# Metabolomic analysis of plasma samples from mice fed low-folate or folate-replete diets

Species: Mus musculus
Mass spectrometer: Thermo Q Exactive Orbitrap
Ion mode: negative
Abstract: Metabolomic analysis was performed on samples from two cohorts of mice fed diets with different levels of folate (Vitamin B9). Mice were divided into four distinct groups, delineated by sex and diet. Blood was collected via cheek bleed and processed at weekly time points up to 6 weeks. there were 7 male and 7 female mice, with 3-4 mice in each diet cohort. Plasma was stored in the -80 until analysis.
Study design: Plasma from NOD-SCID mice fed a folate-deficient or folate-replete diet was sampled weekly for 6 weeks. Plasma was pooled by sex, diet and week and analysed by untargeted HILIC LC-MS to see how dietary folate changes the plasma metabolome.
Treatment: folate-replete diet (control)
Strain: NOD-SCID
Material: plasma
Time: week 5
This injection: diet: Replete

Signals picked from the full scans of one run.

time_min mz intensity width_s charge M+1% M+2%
1.74 742.543 3.4e5 21 1 53 -
1.76 227.202 1.2e7 12 1 16 1
1.76 241.218 1.1e6 15 1 22 -
1.76 267.233 9.8e5 14 1 26 -
1.76 251.202 8.6e5 11 1 20 27
1.76 295.229 8.5e5 13 1 19 -
1.76 299.260 7.0e5 15 1 22 -
1.76 278.250 6.8e5 17 - - -
1.76 291.070 6.2e5 8 1 27 -
1.76 763.567 5.7e5 30 - - -
1.76 367.287 4.5e5 16 1 26 -
1.76 249.186 4.0e5 10 - - -
1.76 261.117 3.5e5 12 - - -
1.76 235.171 3.1e5 14 - - -
1.76 293.213 2.7e5 15 - - -
1.78 280.265 2.9e6 21 - - -
1.78 237.150 2.4e6 9 1 13 -
1.78 225.187 2.2e6 12 1 16 -
1.78 223.171 1.5e6 10 1 16 -
1.78 271.229 1.2e6 15 1 16 -
1.78 297.244 1.1e6 15 1 23 -
1.78 577.377 4.8e5 21 - - -
1.78 223.029 3.3e5 13 - - -
1.78 239.060 3.3e5 13 - - -
1.78 259.102 3.1e5 7 - - -
1.80 199.171 2.4e6 10 1 13 -
1.80 239.166 1.1e6 12 1 19 -
1.80 241.182 9.1e5 12 1 22 -
1.80 248.081 5.5e5 13 2 30 -
1.80 269.213 5.3e5 14 1 23 -
1.80 463.284 5.3e5 24 - - -
1.80 267.197 3.9e5 14 - - -
1.80 339.255 3.5e5 16 - - -
1.80 213.187 3.2e5 12 - - -
1.82 524.279 1.3e6 18 1 31 -
1.82 481.237 5.7e5 16 - - -
1.82 329.171 5.4e5 15 2 42 -
1.84 584.359 8.6e6 24 1 29 7
1.84 582.344 5.4e6 23 1 33 -
1.84 628.329 2.5e6 22 1 36 11
1.84 606.344 9.6e5 22 1 43 -
1.84 480.311 8.9e5 23 - - -
1.84 197.155 6.4e5 8 - - -
1.84 496.275 4.4e5 17 - - -
1.84 291.125 4.3e5 13 - - -
1.84 619.292 4.2e5 18 - - -
1.84 221.155 3.5e5 17 - - -
1.84 215.166 3.5e5 12 - - -
1.84 542.327 3.2e5 18 - - -
1.86 580.328 1.5e7 22 1 29 -
1.86 604.328 4.2e6 21 1 32 -
1.86 435.253 2.4e6 23 1 24 -
1.86 221.086 1.9e6 8 1 10 4
1.86 185.155 1.3e6 10 1 10 -
1.86 459.253 9.7e5 22 - - -
1.86 195.140 6.1e5 10 - - -
1.86 213.150 5.7e5 8 - - -
1.86 461.268 3.7e5 22 1 47 -
1.86 243.197 3.6e5 12 - - -
1.86 252.161 2.7e5 9 - - -
1.86 570.344 2.7e5 21 - - -
1.86 488.279 2.7e5 21 1 33 -
1.88 433.237 3.6e6 22 1 25 -
1.88 437.269 2.0e6 24 1 27 5
1.88 500.279 1.4e6 20 1 33 -
1.88 457.237 8.3e5 21 1 24 -
1.88 183.140 5.2e5 9 1 14 -
1.88 313.239 2.9e5 16 1 31 -
1.90 494.326 9.9e5 22 1 23 -
1.90 579.393 7.0e5 20 1 33 -
1.90 193.124 6.0e5 8 - - -
1.90 460.259 5.9e5 18 - - -
1.90 478.296 5.5e5 20 - - -
1.90 522.358 3.4e5 21 - - -
1.90 152.996 3.2e5 23 - - -
1.90 481.314 2.9e5 20 - - -
1.92 556.328 2.0e7 22 1 28 6
1.92 476.279 1.7e6 20 1 25 -
1.92 452.279 1.1e6 21 1 28 -
1.92 253.145 5.2e5 13 1 18 -
1.92 464.278 3.7e5 23 1 28 -
1.92 185.119 3.7e5 9 - - -
1.92 187.135 3.3e5 14 - - -
1.92 226.146 2.7e5 7 - - -
1.92 180.019 2.7e5 21 - - -
1.94 157.124 1.3e7 8 1 9 -
1.94 409.237 5.1e6 22 1 22 -
1.94 165.041 1.3e6 9 - - -
1.94 143.108 7.4e5 27 - - -
1.94 518.326 6.1e5 22 - - -
1.94 359.191 5.5e5 9 1 20 -
1.94 512.269 3.2e5 17 - - -
1.96 171.140 7.7e6 13 1 10 -
1.96 498.290 3.7e6 14 1 26 3
1.96 169.124 1.0e6 9 1 10 -
1.96 554.313 7.0e5 21 - - -
1.96 270.208 3.3e5 8 - - -
1.96 149.098 2.8e5 14 - - -
1.97 167.108 3.6e5 12 - - -
1.99 165.093 2.6e6 9 1 11 -
